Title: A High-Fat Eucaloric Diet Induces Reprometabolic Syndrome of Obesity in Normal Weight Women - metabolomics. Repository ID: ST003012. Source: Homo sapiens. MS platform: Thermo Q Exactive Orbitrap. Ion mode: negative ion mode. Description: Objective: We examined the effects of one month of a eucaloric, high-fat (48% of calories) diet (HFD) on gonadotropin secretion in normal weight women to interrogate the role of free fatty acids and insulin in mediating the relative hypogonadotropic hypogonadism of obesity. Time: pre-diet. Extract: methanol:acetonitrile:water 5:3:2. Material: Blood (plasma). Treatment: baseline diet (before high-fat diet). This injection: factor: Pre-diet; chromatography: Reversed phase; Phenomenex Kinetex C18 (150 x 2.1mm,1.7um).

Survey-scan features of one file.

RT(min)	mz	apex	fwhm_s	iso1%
0.64	284.099	8.2e5	2	9
0.64	277.033	7.9e5	2	7
0.64	131.081	6.6e5	2	-
0.64	254.088	5.4e5	2	-
0.64	130.050	4.8e5	2	7
0.64	311.110	4.6e5	2	10
0.64	85.028	4.5e5	1	-
0.64	278.982	4.1e5	3	-
0.65	179.055	2.8e7	2	7
0.65	89.023	1.3e7	2	-
0.65	119.034	4.5e6	2	5
0.65	113.023	4.5e6	2	6
0.65	88.039	4.4e6	2	3
0.65	161.045	4.1e6	2	8
0.65	225.061	3.8e6	2	9
0.65	359.120	2.9e6	2	13
0.65	143.034	2.6e6	2	7
0.65	177.040	1.0e6	2	-
0.65	131.034	1.0e6	2	8
0.65	149.044	8.1e5	2	6
0.65	466.053	4.9e5	2	18
0.65	178.050	1.8e6	1	-
0.65	100.998	5.1e5	1	-
0.66	310.126	4.9e5	1	-
0.66	114.055	8.8e6	2	5
0.66	188.986	1.7e6	2	6
0.66	294.120	8.5e5	1	12
0.66	220.119	5.2e5	1	13
0.66	146.081	4.2e5	2	-
0.67	163.060	2.3e6	1	7
0.67	223.082	2.3e6	1	8
0.67	209.066	7.9e5	1	-
0.67	116.070	1.4e7	1	5
0.67	89.023	4.4e6	1	-
0.67	172.991	2.3e6	1	8
0.67	187.006	2.1e6	1	8
0.67	212.002	1.7e6	1	-
0.67	243.062	1.1e6	1	10
0.67	135.030	8.4e5	1	-
0.67	263.104	8.0e5	1	-
0.67	296.135	5.5e5	1	-
0.68	180.066	5.3e6	1	9
0.68	112.050	4.5e6	1	4
0.68	148.043	1.2e6	1	-
0.68	360.131	4.9e5	1	17
0.69	130.086	5.0e6	5	6
0.69	285.990	3.4e6	10	-
0.69	286.998	1.6e6	10	-
0.69	116.927	4.2e6	5	-
0.71	154.061	1.9e6	7	6
0.71	108.995	4.3e5	5	-
0.72	94.979	4.5e6	4	-
0.76	94.979	3.7e6	7	-
0.76	134.893	1.9e6	26	-
0.78	194.905	1.4e6	21	-
0.86	116.927	7.9e6	12	-
0.86	117.927	9.3e5	13	-
0.89	83.024	2.6e6	3	-
0.93	94.979	4.1e6	5	-
0.99	114.933	4.7e5	45	-
1.01	94.979	3.7e6	2	-
1.03	94.979	2.5e6	2	-
1.10	83.024	2.6e6	16	-
1.10	164.071	1.0e6	13	10
1.10	68.013	5.7e5	58	5
1.13	94.979	2.4e6	3	-
1.14	94.979	3.3e6	3	-
1.17	83.024	2.5e6	2	-
1.18	94.979	2.5e6	3	-
1.22	187.006	1.5e6	15	8
1.28	172.957	1.8e6	42	-
1.30	94.979	3.4e6	7	-
1.39	116.927	8.2e6	5	-
1.39	94.979	3.7e6	5	-
1.39	117.927	9.4e5	5	-
1.40	140.985	5.9e5	45	-
1.40	115.050	4.3e5	35	-
1.42	134.972	5.5e5	16	-
1.44	162.967	9.4e5	4	-
1.44	218.950	5.9e5	2	3
1.44	176.983	4.8e5	5	-
1.45	84.989	5.7e5	3	-
1.50	112.984	4.4e6	8	2
1.50	194.988	7.1e5	13	-
1.50	262.976	6.3e5	7	-
1.52	344.980	5.9e5	8	8
1.53	276.992	1.5e6	11	7
1.53	358.995	1.4e6	8	-
1.53	181.009	6.3e5	11	-
1.53	128.003	5.3e5	11	-
1.53	115.050	4.2e5	2	-
1.53	141.016	4.1e7	4	-
1.53	83.024	2.2e6	3	-
1.53	99.005	8.3e5	12	-
1.53	440.998	7.7e5	8	11
1.56	291.008	3.9e6	9	7
1.56	387.027	3.3e6	7	12
1.56	373.011	3.0e6	7	10
1.56	469.029	1.7e6	6	13
1.56	455.014	1.5e6	7	12
